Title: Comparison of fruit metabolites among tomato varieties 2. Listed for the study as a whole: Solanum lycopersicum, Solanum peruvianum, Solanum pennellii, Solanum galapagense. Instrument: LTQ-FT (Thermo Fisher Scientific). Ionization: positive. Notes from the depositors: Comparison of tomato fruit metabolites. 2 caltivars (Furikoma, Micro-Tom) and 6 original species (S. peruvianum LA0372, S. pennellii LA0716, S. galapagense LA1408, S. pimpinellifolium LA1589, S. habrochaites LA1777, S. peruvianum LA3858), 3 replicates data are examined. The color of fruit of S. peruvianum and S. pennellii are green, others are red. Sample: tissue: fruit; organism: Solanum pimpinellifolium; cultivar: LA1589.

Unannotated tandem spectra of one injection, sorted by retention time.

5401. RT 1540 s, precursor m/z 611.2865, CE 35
579.2283 : 4558
450.2170 : 9999
449.2327 : 6284
448.2152 : 1869
438.2576 : 1411
399.2694 : 7787
398.3012 : 5566
397.2809 : 2812
370.2796 : 1010
195.1053 : 1586

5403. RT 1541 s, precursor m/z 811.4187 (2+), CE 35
1165.5103 : 2154
793.6443 : 1238
788.9907 : 1269
788.3060 : 1721
737.4272 : 3039
736.7711 : 9999
722.8000 : 1412
680.9726 : 1329
680.2257 : 5620
666.2462 : 1446

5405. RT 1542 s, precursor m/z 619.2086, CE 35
606.9119 : 732
601.1099 : 3059
590.9424 : 837
587.1960 : 719
483.0535 : 1146
472.3599 : 1175
325.0780 : 1254
311.2306 : 1117
309.0619 : 5712
308.0400 : 9999

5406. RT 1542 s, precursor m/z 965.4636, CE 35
947.3106 : 9999
929.3021 : 4013
887.3914 : 3645
847.3283 : 3191
802.9798 : 4035
767.6404 : 3449
591.2936 : 3269
571.2845 : 4082
563.8188 : 3137
299.0977 : 3557

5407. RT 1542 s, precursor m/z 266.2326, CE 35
257.7520 : 823
249.1506 : 4052
238.0117 : 9999
230.2395 : 308
222.9907 : 425
201.9504 : 5278
195.1586 : 287
174.1242 : 387
167.1563 : 718
166.0604 : 1188

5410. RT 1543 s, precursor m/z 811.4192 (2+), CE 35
1222.5616 : 635
1165.5532 : 1377
1164.6201 : 754
1066.4464 : 665
788.5461 : 1775
736.9134 : 9999
722.8109 : 1110
680.9421 : 1194
680.2338 : 4123
666.1811 : 1057

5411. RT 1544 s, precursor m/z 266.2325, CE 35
249.0290 : 3254
248.2568 : 855
238.0026 : 9999
223.2032 : 566
221.1607 : 608
202.0668 : 6054
195.1612 : 391
174.0537 : 844
165.9242 : 1059
138.0287 : 456

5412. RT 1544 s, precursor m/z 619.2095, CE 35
601.2924 : 4497
590.1364 : 4926
575.5225 : 3979
561.9792 : 2391
526.0016 : 3574
495.4349 : 2417
482.9793 : 5912
472.2675 : 3213
309.1027 : 5888
308.1433 : 9999

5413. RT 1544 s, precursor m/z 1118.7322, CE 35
1100.1836 : 5517
1082.1072 : 9999
1064.0437 : 2364
1042.2639 : 4438
955.6713 : 3200
955.0709 : 4523
943.4146 : 4375
937.9095 : 4057
650.0135 : 4599
639.3892 : 4758

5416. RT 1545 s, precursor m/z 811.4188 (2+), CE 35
1165.5498 : 1964
794.0868 : 1011
788.5235 : 2649
737.4914 : 3239
736.7454 : 9999
728.1127 : 1088
722.8054 : 1410
680.9810 : 1498
680.2305 : 4724
666.2952 : 1367

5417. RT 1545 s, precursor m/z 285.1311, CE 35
267.1179 : 104
148.0833 : 9770
147.0876 : 9999
121.1625 : 139

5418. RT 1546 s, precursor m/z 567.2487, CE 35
549.7469 : 240
548.9164 : 475
521.9049 : 209
502.0950 : 117
485.6887 : 169
474.2745 : 116
375.2023 : 136
284.2175 : 9999

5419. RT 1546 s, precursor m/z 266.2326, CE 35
257.1075 : 315
249.1349 : 4221
238.9771 : 381
237.9702 : 9999
222.7919 : 701
203.2612 : 343
202.0906 : 4836
174.0596 : 721
167.1852 : 850
166.1381 : 1160

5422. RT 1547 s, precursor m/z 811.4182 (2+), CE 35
1165.5365 : 1749
1164.4460 : 928
793.6345 : 1188
788.5480 : 2024
737.4594 : 3025
736.8056 : 9999
723.0549 : 1332
680.9688 : 1283
680.2405 : 4758
666.2458 : 1301

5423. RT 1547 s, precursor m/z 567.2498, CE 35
549.3335 : 453
548.5898 : 164
530.9938 : 206
520.7708 : 175
481.4181 : 298
433.0443 : 178
404.7136 : 282
375.2490 : 300
301.1790 : 191
284.1447 : 9999

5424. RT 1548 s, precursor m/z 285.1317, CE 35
267.0931 : 137
148.0835 : 8959
147.1035 : 9999
119.0865 : 105

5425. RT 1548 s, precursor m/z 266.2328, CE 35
257.8590 : 1356
249.1895 : 3091
238.0111 : 9999
222.9414 : 663
202.0275 : 6083
175.0735 : 376
174.1108 : 345
167.0813 : 689
166.0778 : 714
138.1521 : 465

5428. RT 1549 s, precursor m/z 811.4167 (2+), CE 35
1222.5394 : 867
1165.4448 : 1611
793.5868 : 940
788.5652 : 2468
737.0920 : 9999
736.4384 : 2127
722.9009 : 1371
680.9771 : 1632
680.2681 : 4365
666.3964 : 899

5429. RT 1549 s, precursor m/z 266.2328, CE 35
258.0767 : 839
249.1418 : 1578
248.2745 : 687
238.9154 : 708
237.9321 : 9999
203.1000 : 1001
202.1095 : 4333
175.1234 : 266
174.1881 : 315
166.1367 : 750

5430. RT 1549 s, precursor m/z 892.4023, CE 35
877.5173 : 6767
874.2314 : 7382
865.5847 : 2202
860.1304 : 6020
848.1605 : 5170
803.6361 : 2986
761.2098 : 4201
730.4333 : 9999
712.1480 : 5756
671.9267 : 2372

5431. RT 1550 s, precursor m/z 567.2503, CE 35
552.6085 : 575
549.4068 : 1644
548.5620 : 948
530.7782 : 594
506.7748 : 464
485.9229 : 893
474.0526 : 553
395.6749 : 1202
318.9677 : 729
284.1876 : 9999

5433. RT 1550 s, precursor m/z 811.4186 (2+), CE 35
1166.4944 : 498
1165.5416 : 1362
1164.5088 : 584
1066.5073 : 621
793.5909 : 981
788.4951 : 1775
736.9599 : 9999
722.8576 : 1000
680.3709 : 4792
666.2626 : 830

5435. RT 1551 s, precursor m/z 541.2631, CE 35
526.3964 : 691
525.6378 : 2890
524.9274 : 1189
509.6788 : 4506
497.9589 : 2590
491.3251 : 9999
481.9043 : 1063
456.1945 : 1562
453.7881 : 1132
404.8808 : 497

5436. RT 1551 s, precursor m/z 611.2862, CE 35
579.4321 : 4318
450.2847 : 9999
449.2345 : 6215
448.2413 : 1684
438.2174 : 1437
399.3184 : 8456
398.2784 : 5922
397.1918 : 3564
367.2714 : 1286
195.0717 : 1196

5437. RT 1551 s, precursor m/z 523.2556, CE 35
505.0280 : 3069
487.2650 : 895
461.1710 : 705
442.8381 : 542
365.2674 : 500
275.1984 : 9999
257.2553 : 1891
217.1332 : 543
191.1984 : 527
173.1887 : 634

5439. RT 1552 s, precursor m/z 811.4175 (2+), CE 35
1222.5691 : 789
1165.4897 : 1522
793.6565 : 596
789.0230 : 554
788.2747 : 1341
736.9380 : 9999
722.8644 : 676
680.5233 : 3857
679.8698 : 959
666.4868 : 1103

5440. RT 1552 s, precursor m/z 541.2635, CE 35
533.3887 : 471
525.9870 : 1311
525.3231 : 2817
519.7986 : 571
509.7783 : 6533
497.8362 : 2428
491.3987 : 9999
481.8779 : 737
456.2305 : 894
453.5174 : 933

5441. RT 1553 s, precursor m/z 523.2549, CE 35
505.0745 : 2605
487.0561 : 508
469.3104 : 472
443.3338 : 703
361.1310 : 579
275.1438 : 9999
257.3206 : 1131
217.1018 : 479
215.2495 : 561
173.1272 : 615

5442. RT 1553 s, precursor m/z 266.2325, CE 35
249.1276 : 949
248.2119 : 811
238.0880 : 9999
229.9520 : 334
202.0648 : 5327
196.0755 : 331
194.2298 : 340
174.1214 : 754
166.1361 : 967
138.0823 : 298

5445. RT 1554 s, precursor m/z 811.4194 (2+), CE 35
1165.5337 : 2107
1164.5372 : 918
794.0807 : 1016
788.4680 : 1745
737.4883 : 3401
736.7991 : 9999
722.9410 : 1914
681.0213 : 1377
680.2144 : 5341
666.4642 : 1429

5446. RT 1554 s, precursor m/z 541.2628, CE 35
533.3350 : 513
525.6968 : 5322
509.7661 : 8490
497.8535 : 4982
491.3344 : 9999
483.6819 : 452
482.2350 : 1686
456.2330 : 1064
406.9585 : 630
404.6889 : 689

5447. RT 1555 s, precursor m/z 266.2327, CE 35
258.2479 : 742
249.1994 : 1050
248.2017 : 522
238.0027 : 9999
202.9700 : 376
202.0845 : 5024
174.0845 : 867
167.0952 : 498
166.1247 : 877
138.1248 : 323

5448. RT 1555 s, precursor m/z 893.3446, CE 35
861.0427 : 6220
843.2186 : 651
825.0745 : 1020
799.1632 : 585
770.1354 : 788
645.1554 : 9999
613.2581 : 9491
522.0591 : 829
490.1346 : 794
460.2955 : 646

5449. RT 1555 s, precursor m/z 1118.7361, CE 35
1100.3322 : 7460
1086.2217 : 3479
1082.3904 : 6840
1031.5691 : 4272
866.3274 : 3772
794.1200 : 3203
649.5129 : 8900
628.4364 : 9999
486.3961 : 7123
484.8853 : 3396

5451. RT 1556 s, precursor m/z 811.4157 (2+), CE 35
1165.5632 : 1802
1164.6627 : 967
794.0976 : 1216
788.5045 : 2702
737.4882 : 3918
736.7762 : 9999
722.9308 : 1835
680.5169 : 5248
679.8816 : 1078
666.5323 : 1390

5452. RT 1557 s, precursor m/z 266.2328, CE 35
250.1464 : 474
249.1315 : 1321
248.1539 : 646
239.0573 : 347
237.9890 : 9999
230.1135 : 394
202.0834 : 5961
174.0528 : 1056
167.1020 : 564
166.0882 : 1576

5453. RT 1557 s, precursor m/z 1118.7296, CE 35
1082.9929 : 5898
1056.5131 : 4069
1043.3971 : 9999
956.5575 : 5073
938.5640 : 4314
825.3561 : 6122
794.7177 : 6235
781.6802 : 7763
446.3816 : 4816
351.2738 : 3515

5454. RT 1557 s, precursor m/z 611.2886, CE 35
579.3256 : 4040
450.2132 : 9999
449.2650 : 6088
448.4749 : 2297
438.2050 : 1371
399.3557 : 8236
398.2487 : 6410
397.1890 : 3437
196.1595 : 1144
195.0842 : 1462

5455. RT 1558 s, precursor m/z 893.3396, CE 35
874.8265 : 1157
861.1141 : 9330
843.1087 : 751
824.9704 : 949
770.2014 : 817
645.1259 : 9999
613.2699 : 9682
490.2128 : 738
460.3741 : 867
448.3123 : 574

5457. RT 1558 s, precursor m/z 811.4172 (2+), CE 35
1222.5110 : 922
1166.5559 : 715
1165.5453 : 1581
793.6199 : 860
788.2718 : 1794
736.9883 : 9999
736.2794 : 1301
722.9772 : 1362
680.4003 : 5663
666.3607 : 1363

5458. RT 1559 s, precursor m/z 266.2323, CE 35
249.0802 : 1431
247.9465 : 887
239.0188 : 337
237.9880 : 9999
223.1520 : 321
214.8375 : 319
202.0650 : 4538
174.0142 : 520
167.0566 : 1013
166.2097 : 548

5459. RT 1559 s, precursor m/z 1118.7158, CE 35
1100.5828 : 7729
1086.5144 : 1774
1081.7335 : 7402
956.1837 : 9999
955.0209 : 4633
938.4244 : 2475
793.6884 : 1976
776.2998 : 2175
722.2258 : 2261
394.2892 : 1775

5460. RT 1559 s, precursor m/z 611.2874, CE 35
579.2945 : 4277
450.2274 : 9921
449.2350 : 8036
448.1447 : 2270
438.3141 : 1504
437.2220 : 1504
399.3385 : 9999
398.2849 : 6865
397.2291 : 4043
195.1017 : 1748

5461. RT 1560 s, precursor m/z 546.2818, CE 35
534.7084 : 3274
534.0171 : 3029
533.2042 : 5859
524.6457 : 2514
497.9172 : 9999
489.0971 : 1681
475.0924 : 2441
472.2245 : 3979
414.8380 : 1583
404.6903 : 3586

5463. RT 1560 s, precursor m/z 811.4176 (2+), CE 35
1165.5330 : 1946
1066.4851 : 692
793.6871 : 981
788.5390 : 2358
737.0154 : 9999
736.3779 : 1415
722.9756 : 1820
680.6655 : 4726
680.0303 : 1634
666.2681 : 1109

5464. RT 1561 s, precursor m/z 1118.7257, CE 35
1082.3541 : 4672
1074.3916 : 5663
1044.7399 : 9999
909.7100 : 2462
884.2499 : 5043
858.3212 : 3430
834.4010 : 7114
793.6169 : 5908
788.9521 : 2749
781.9195 : 6308

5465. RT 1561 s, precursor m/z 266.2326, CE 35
249.1229 : 2688
248.2554 : 846
237.9732 : 9999
229.9646 : 282
223.0205 : 510
202.0675 : 6166
194.8834 : 345
174.9703 : 243
174.0479 : 624
167.2136 : 757

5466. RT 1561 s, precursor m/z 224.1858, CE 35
215.1576 : 412
209.0139 : 473
208.0235 : 2386
207.0476 : 9999
197.0476 : 486
188.0613 : 325
182.9054 : 615
178.0917 : 260
168.0855 : 263
152.1075 : 364

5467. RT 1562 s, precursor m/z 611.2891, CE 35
579.2891 : 3737
450.2433 : 9999
449.2421 : 5790
448.1985 : 1603
438.3284 : 1345
399.2648 : 8222
398.2644 : 6303
397.2908 : 3134
369.2256 : 1010
367.3086 : 1122

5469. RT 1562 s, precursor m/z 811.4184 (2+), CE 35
1165.5435 : 1921
1164.4912 : 965
793.6609 : 1599
788.5112 : 2156
737.5037 : 3149
736.7717 : 9999
722.7791 : 1554
681.0892 : 1407
680.2774 : 5410
666.3780 : 1473

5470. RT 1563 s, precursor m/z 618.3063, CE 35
600.3013 : 497
543.3062 : 261
489.2232 : 2844
471.2309 : 9999
453.2892 : 2888
386.2056 : 790
368.3267 : 400
299.2443 : 693
285.2280 : 539
274.2797 : 384

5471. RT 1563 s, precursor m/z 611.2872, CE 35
579.2471 : 4812
450.3049 : 9999
449.2401 : 5927
448.3476 : 1709
438.2927 : 956
399.2444 : 8134
398.2374 : 5375
397.2360 : 3459
196.1112 : 1256
195.0299 : 1355

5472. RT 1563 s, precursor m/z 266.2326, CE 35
249.1544 : 4272
248.1959 : 1548
238.9255 : 414
237.9810 : 9999
223.1642 : 441
203.0168 : 366
202.0184 : 5229
174.0136 : 655
167.0220 : 558
166.1037 : 1025

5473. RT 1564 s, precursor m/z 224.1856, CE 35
208.1144 : 3498
207.1389 : 9999
206.1353 : 874
196.9931 : 698
196.0403 : 457
189.0460 : 662
183.0449 : 2617
182.1390 : 336
179.1790 : 421
160.9650 : 403

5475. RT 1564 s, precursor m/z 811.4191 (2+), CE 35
1222.5967 : 652
1165.5295 : 1463
1164.6146 : 619
793.7019 : 720
788.4895 : 1608
736.9239 : 9999
722.7805 : 1019
681.0116 : 1512
680.2630 : 4257
666.2206 : 1151

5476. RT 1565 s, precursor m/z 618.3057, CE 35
600.3193 : 401
543.2971 : 259
489.2487 : 2656
471.2744 : 9999
453.2256 : 2553
386.2418 : 754
368.2952 : 309
299.2740 : 768
285.1851 : 515
274.2113 : 385

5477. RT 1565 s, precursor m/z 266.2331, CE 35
249.1456 : 1276
248.2973 : 1171
239.0860 : 595
238.0092 : 9999
224.2110 : 332
223.1179 : 403
202.9218 : 239
202.0182 : 6225
194.9500 : 352
173.9707 : 619

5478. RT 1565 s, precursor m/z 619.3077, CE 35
601.1921 : 760
490.2546 : 2375
489.2772 : 551
472.3015 : 9999
471.2485 : 1918
454.3069 : 2253
453.3209 : 698
387.2168 : 597
369.3728 : 327
300.1829 : 353

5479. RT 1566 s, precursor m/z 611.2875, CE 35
579.3850 : 3501
450.2398 : 9999
449.2526 : 5986
448.3128 : 2102
438.2441 : 956
399.3460 : 8681
398.2482 : 5688
397.2278 : 3325
367.3346 : 1131
195.1680 : 1125

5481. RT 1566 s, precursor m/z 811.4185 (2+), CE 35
1222.5226 : 588
1165.5405 : 1263
1164.6781 : 697
793.6716 : 980
788.5261 : 2035
736.8942 : 9999
722.9516 : 1632
681.0110 : 1473
680.2119 : 3342
666.5136 : 1040

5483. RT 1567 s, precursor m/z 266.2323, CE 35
250.1070 : 233
248.9379 : 4138
239.1573 : 221
237.9608 : 9999
225.0404 : 434
202.9696 : 235
202.0989 : 5620
174.0708 : 408
167.0392 : 831
166.1578 : 988

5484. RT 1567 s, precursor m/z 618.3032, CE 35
600.1775 : 641
489.2275 : 2778
471.2201 : 9999
453.3135 : 2683
386.1979 : 898
368.2076 : 512
308.1483 : 369
299.2664 : 831
285.1177 : 732
274.3088 : 377

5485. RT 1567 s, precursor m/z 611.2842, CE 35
579.4492 : 3840
578.8467 : 1185
450.2122 : 9999
449.2147 : 6835
448.3137 : 2190
399.2083 : 7987
398.2272 : 6830
397.2368 : 3554
367.2802 : 1229
195.1014 : 1161

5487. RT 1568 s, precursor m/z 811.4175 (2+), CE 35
1165.5548 : 1831
1164.4224 : 680
794.0158 : 791
788.4479 : 2281
737.4980 : 3181
736.7875 : 9999
723.0327 : 1366
681.0099 : 1183
680.2432 : 4575
666.5197 : 1532

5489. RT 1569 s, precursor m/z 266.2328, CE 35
257.9254 : 900
249.0596 : 4826
239.0795 : 422
237.9365 : 9999
203.0862 : 392
202.0704 : 5092
174.9707 : 303
173.9684 : 458
167.0784 : 370
166.1161 : 1164

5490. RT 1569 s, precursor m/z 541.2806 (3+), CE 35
737.3954 : 247
736.4792 : 9999
680.0383 : 560
626.3519 : 160
582.7504 : 186
525.6783 : 605
509.7601 : 753
497.7763 : 312
491.3447 : 1224
482.1656 : 186

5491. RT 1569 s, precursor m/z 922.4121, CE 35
904.2996 : 9999
890.5081 : 6259
876.3095 : 4157
789.9569 : 7904
760.3425 : 8915
742.6586 : 6713
724.3288 : 7426
678.9185 : 6020
677.9689 : 8979
598.2370 : 4560

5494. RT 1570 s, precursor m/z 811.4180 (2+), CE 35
1222.4680 : 718
1165.4823 : 1310
1164.4877 : 666
1066.5566 : 585
793.6251 : 1011
788.3323 : 1422
736.9273 : 9999
722.8649 : 719
680.3369 : 5112
666.3428 : 1216

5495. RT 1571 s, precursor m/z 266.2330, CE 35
257.9037 : 1521
257.1160 : 1380
249.1984 : 2104
237.9737 : 9999
201.9549 : 4533
195.1212 : 276
174.0191 : 405
167.0672 : 495
166.0385 : 959
138.0648 : 392

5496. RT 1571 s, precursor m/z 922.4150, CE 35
903.9365 : 1608
831.4273 : 3701
797.9349 : 1648
789.8469 : 4804
760.2183 : 9999
748.2167 : 1704
742.2121 : 1998
648.2805 : 1997
598.1519 : 2060
565.9471 : 1908

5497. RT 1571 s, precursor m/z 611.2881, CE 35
579.2143 : 4948
450.2592 : 9999
449.2474 : 6171
448.1522 : 1953
438.2408 : 1247
399.2496 : 9608
398.2525 : 5698
397.1929 : 3733
367.2935 : 1142
195.1063 : 1316

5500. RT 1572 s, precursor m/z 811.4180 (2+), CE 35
1222.6299 : 1138
1165.5812 : 2081
794.0538 : 918
788.5672 : 2737
737.4834 : 3625
736.7870 : 9999
722.7531 : 1362
680.9818 : 1440
680.2405 : 4890
666.2635 : 1091

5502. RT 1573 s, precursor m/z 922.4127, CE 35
904.4814 : 1953
870.0869 : 2149
792.3134 : 5532
789.9637 : 9892
763.2364 : 1376
760.3157 : 9999
751.4753 : 4191
717.4379 : 3142
598.1959 : 5429
562.0433 : 1712

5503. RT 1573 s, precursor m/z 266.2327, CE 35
257.7505 : 1261
257.0460 : 691
249.0326 : 2314
248.1785 : 1257
237.9352 : 9999
222.9865 : 803
201.9520 : 6025
173.8612 : 910
167.1248 : 750
166.1192 : 1395

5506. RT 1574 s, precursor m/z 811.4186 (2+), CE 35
1222.5637 : 826
1165.4944 : 1494
1066.5449 : 911
793.5764 : 696
788.4568 : 2181
737.0670 : 9999
736.4398 : 1914
722.9317 : 1165
680.4404 : 5200
666.1915 : 1471

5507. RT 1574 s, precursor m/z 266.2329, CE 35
257.2512 : 3195
249.1757 : 1772
248.0853 : 898
237.9834 : 9999
202.9922 : 915
201.9861 : 6054
194.7805 : 321
174.0500 : 1803
166.9626 : 385
166.0705 : 1072

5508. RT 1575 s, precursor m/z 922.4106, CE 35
904.3881 : 3025
863.2288 : 2436
825.5919 : 2167
813.6118 : 3108
790.0485 : 2595
783.1073 : 2595
760.2622 : 9569
739.6191 : 2439
724.4739 : 4816
598.1970 : 9999

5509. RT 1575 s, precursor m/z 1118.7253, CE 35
1100.1667 : 5532
1086.6499 : 9999
1000.3217 : 4838
956.0981 : 5800
928.2670 : 7079
884.3595 : 4514
794.3176 : 4570
681.3049 : 4616
659.4214 : 6894
586.2942 : 5707

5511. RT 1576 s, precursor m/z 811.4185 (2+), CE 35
1165.5376 : 1957
1164.5720 : 1005
1066.4758 : 926
788.5283 : 2551
737.4120 : 2846
736.7784 : 9999
722.9935 : 2087
680.9238 : 2206
680.2067 : 4680
666.2397 : 1450

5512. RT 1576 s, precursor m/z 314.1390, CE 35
177.0498 : 9999
147.1333 : 532
145.0328 : 640

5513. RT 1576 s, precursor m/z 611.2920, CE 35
579.2728 : 3867
450.2231 : 9999
449.1998 : 6078
448.2458 : 1631
438.1298 : 1308
399.2300 : 8041
398.2786 : 6220
397.2416 : 3423
366.3051 : 1167
195.0683 : 1467

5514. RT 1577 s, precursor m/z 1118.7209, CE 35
1100.7300 : 4277
1071.2898 : 5483
938.5941 : 8017
894.5383 : 5483
794.2722 : 9999
690.3321 : 8227
683.4143 : 5615
668.3126 : 7919
485.2273 : 5585
412.1227 : 9643

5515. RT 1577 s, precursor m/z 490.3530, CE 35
472.3241 : 717
430.3566 : 9999
412.3515 : 948
401.3833 : 101
383.2813 : 671
273.1952 : 137

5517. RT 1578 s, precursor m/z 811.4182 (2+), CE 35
1165.5122 : 1932
1164.5240 : 797
793.8586 : 1083
788.3256 : 1515
737.5250 : 2627
736.8273 : 9999
723.0236 : 1188
681.0705 : 1455
680.2441 : 4775
666.3390 : 1705

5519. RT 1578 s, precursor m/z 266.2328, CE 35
257.8600 : 1837
257.0753 : 2126
249.1609 : 2505
248.1030 : 636
237.9658 : 9999
201.9989 : 5107
195.0728 : 410
174.0698 : 440
166.9705 : 467
166.0188 : 777

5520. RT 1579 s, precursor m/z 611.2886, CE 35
579.2416 : 4509
450.2296 : 9999
449.2188 : 5556
448.2352 : 2049
438.1599 : 1176
399.2524 : 8700
398.2391 : 5712
397.1877 : 3610
367.2980 : 1025
195.0420 : 1110

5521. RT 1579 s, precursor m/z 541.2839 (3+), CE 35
736.8983 : 6083
736.2722 : 9999
680.1094 : 757
626.2153 : 405
582.6548 : 368
525.5943 : 1239
509.7434 : 1631
497.6572 : 588
491.3455 : 2276
482.0185 : 345

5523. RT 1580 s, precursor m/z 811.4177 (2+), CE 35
1166.6106 : 531
1165.5154 : 1820
1164.4918 : 669
1066.5153 : 588
788.5414 : 1944
737.0281 : 9999
736.3116 : 1150
722.9583 : 1396
680.4216 : 4768
666.2485 : 1383

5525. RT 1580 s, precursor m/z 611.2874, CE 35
579.2560 : 3940
450.2475 : 9999
449.2288 : 5869
448.2330 : 1988
438.2236 : 1182
399.2385 : 9262
398.2329 : 5834
397.2466 : 2876
367.2294 : 1042
195.1437 : 1560

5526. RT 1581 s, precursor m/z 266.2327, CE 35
249.0415 : 1021
248.2695 : 818
238.9131 : 443
237.9955 : 9999
203.1478 : 340
201.8904 : 5361
174.0729 : 823
167.0728 : 644
166.0325 : 1100
145.0560 : 330

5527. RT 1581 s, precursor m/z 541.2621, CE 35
529.3036 : 1051
525.7137 : 5053
524.9219 : 754
509.9044 : 7651
498.1219 : 3056
491.3987 : 9999
483.8978 : 759
482.1248 : 1415
474.7935 : 995
456.1988 : 1316

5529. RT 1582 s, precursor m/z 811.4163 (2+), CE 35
1165.5876 : 1344
1164.6624 : 810
1066.4719 : 674
794.0230 : 873
788.3243 : 1691
736.9249 : 9999
722.9827 : 1219
680.4489 : 4255
679.7924 : 1174
666.5285 : 1074

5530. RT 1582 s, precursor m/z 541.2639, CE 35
529.2421 : 790
525.6236 : 7377
509.7436 : 7084
498.3929 : 1719
491.3367 : 9999
482.0318 : 1992
474.5154 : 757
456.0562 : 886
407.0265 : 611
404.9803 : 899

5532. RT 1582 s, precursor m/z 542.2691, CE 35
530.1920 : 3442
526.3941 : 9364
524.0601 : 6303
510.7640 : 9999
499.1138 : 3918
498.4119 : 5966
492.4451 : 5224
491.7014 : 7446
483.2200 : 3610
460.7189 : 4685

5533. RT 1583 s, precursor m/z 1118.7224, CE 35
1100.1230 : 9999
1082.7241 : 1828
956.3494 : 3220
955.4655 : 1411
794.1508 : 5341
672.9191 : 2344
666.5080 : 1765
653.1705 : 1199
610.2075 : 1096
557.7076 : 2131

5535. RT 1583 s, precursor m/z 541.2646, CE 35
533.4539 : 401
525.8201 : 3774
525.2159 : 673
509.8394 : 7304
498.0060 : 3823
491.4088 : 9999
482.0685 : 1637
457.1766 : 464
456.1967 : 2007
404.7627 : 812

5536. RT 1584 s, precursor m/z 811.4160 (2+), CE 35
1222.4894 : 647
1165.5380 : 1429
1164.4727 : 757
789.1296 : 633
788.3215 : 1256
736.9240 : 9999
723.2834 : 873
681.0164 : 942
680.2344 : 3737
666.2505 : 872

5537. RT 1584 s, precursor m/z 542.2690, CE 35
526.8843 : 5737
523.9263 : 2323
510.6183 : 9999
498.9380 : 3864
498.1957 : 2103
492.2718 : 2328
491.6614 : 4853
482.8871 : 2536
464.7611 : 1963
448.5507 : 1926

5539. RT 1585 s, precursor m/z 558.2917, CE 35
547.0096 : 1133
546.3304 : 2494
543.7028 : 1100
540.1418 : 1246
537.4398 : 2314
509.2228 : 1052
503.2050 : 2851
471.5695 : 9999
462.4307 : 6269
461.7510 : 1776

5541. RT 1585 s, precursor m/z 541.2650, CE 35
529.5612 : 898
526.0251 : 3452
522.9669 : 1327
509.9353 : 7372
497.9842 : 3088
491.5126 : 9999
482.3777 : 979
456.2000 : 637
293.2000 : 767
275.1216 : 911
